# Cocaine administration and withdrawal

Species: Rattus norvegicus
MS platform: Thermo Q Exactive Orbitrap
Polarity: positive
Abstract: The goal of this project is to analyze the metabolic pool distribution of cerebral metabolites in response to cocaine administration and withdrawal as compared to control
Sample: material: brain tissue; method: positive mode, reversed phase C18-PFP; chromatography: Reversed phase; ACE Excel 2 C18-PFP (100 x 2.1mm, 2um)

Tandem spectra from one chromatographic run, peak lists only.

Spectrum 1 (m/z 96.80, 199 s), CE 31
mass	Rel. Int.
81.08	43
79.12	999
69.25	754
68.63	718
55.13	538

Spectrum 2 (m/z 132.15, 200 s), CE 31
mass	Rel. Int.
86.25	999

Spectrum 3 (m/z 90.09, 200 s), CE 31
mass	Rel. Int.
90.13	42
72.12	999
62.06	725
61.14	274
57.41	64

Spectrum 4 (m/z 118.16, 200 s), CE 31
mass	Rel. Int.
72.09	999

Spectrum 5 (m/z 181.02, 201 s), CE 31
mass	Rel. Int.
164.10	68
163.07	205
162.06	104
153.16	52
152.06	104
149.00	628
138.12	145
135.10	242
134.15	999
133.16	609

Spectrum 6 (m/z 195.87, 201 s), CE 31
mass	Rel. Int.
178.03	74
177.04	50
163.96	999

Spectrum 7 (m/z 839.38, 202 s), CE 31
mass	Rel. Int.
781.51	132
780.63	999
771.93	69
731.47	435
730.81	419
687.34	104
686.37	368
681.53	129
600.41	77
599.38	165

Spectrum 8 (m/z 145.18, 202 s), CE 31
mass	Rel. Int.
127.05	354
86.17	45
85.11	999

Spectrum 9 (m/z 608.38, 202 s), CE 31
mass	Rel. Int.
591.18	999

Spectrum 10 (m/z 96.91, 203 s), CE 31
mass	Rel. Int.
79.08	504
69.18	999
68.20	117
55.12	324

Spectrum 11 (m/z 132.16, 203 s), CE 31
mass	Rel. Int.
86.12	999

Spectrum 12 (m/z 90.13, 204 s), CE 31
mass	Rel. Int.
72.09	964
61.98	999
61.21	275
60.41	110

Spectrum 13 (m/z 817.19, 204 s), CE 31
mass	Rel. Int.
800.25	545
799.34	398
759.60	412
758.59	999
749.90	251
658.10	290
583.31	777
447.18	376
387.22	575
319.17	660

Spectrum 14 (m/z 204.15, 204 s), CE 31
mass	Rel. Int.
185.99	999
158.11	699

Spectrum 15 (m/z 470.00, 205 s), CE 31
mass	Rel. Int.
453.22	98
452.18	324
451.13	260
425.24	140
424.40	133
423.25	310
407.21	75
397.12	324
396.15	999
384.31	71

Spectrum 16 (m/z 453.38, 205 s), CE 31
mass	Rel. Int.
436.35	311
435.37	999
336.26	70
226.21	61
209.19	114

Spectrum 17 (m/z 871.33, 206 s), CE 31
mass	Rel. Int.
850.72	455
846.36	471
838.81	447
824.98	766
820.32	461
753.65	414
708.66	405
665.66	407
518.60	421
517.91	999

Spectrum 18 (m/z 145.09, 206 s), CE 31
mass	Rel. Int.
127.02	532
99.06	41
86.08	57
85.09	999

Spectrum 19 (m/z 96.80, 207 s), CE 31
mass	Rel. Int.
96.90	64
81.91	109
79.12	529
69.13	999
56.35	60
55.09	288

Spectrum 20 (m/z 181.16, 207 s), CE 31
mass	Rel. Int.
136.20	57
135.14	396
134.16	999
133.10	498

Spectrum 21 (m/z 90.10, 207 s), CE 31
mass	Rel. Int.
73.15	63
72.12	999
61.87	831
60.84	129
59.11	43

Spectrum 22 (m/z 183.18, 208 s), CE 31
mass	Rel. Int.
136.12	261
135.13	999
134.16	539
133.34	48

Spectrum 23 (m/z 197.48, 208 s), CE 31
mass	Rel. Int.
181.13	999
180.11	410
179.14	227
169.82	176
168.18	126
166.16	165
165.04	163
152.12	101
134.08	50
124.01	767

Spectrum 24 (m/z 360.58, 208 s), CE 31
mass	Rel. Int.
343.25	233
342.20	250
341.26	393
313.24	665
312.21	999
311.26	437
303.38	539
301.29	193
276.28	395
218.18	283

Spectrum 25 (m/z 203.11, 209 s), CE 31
mass	Rel. Int.
186.13	88
185.04	283
184.09	110
161.09	100
159.13	999
158.34	192
157.25	126
156.16	460
144.20	127
143.52	64

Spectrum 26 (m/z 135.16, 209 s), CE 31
mass	Rel. Int.
135.20	172
107.17	92
89.11	999

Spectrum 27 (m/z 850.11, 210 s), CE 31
mass	Rel. Int.
837.58	305
832.05	621
809.29	359
785.72	550
784.96	999
775.77	512
752.76	371
752.04	824
723.66	455
631.84	422

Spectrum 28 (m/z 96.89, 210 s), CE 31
mass	Rel. Int.
97.06	64
80.30	71
79.01	959
69.08	999
55.12	300

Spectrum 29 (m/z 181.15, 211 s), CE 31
mass	Rel. Int.
135.13	261
134.13	999
133.16	618

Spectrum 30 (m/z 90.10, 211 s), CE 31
mass	Rel. Int.
90.18	84
72.11	999
62.15	628
61.30	476
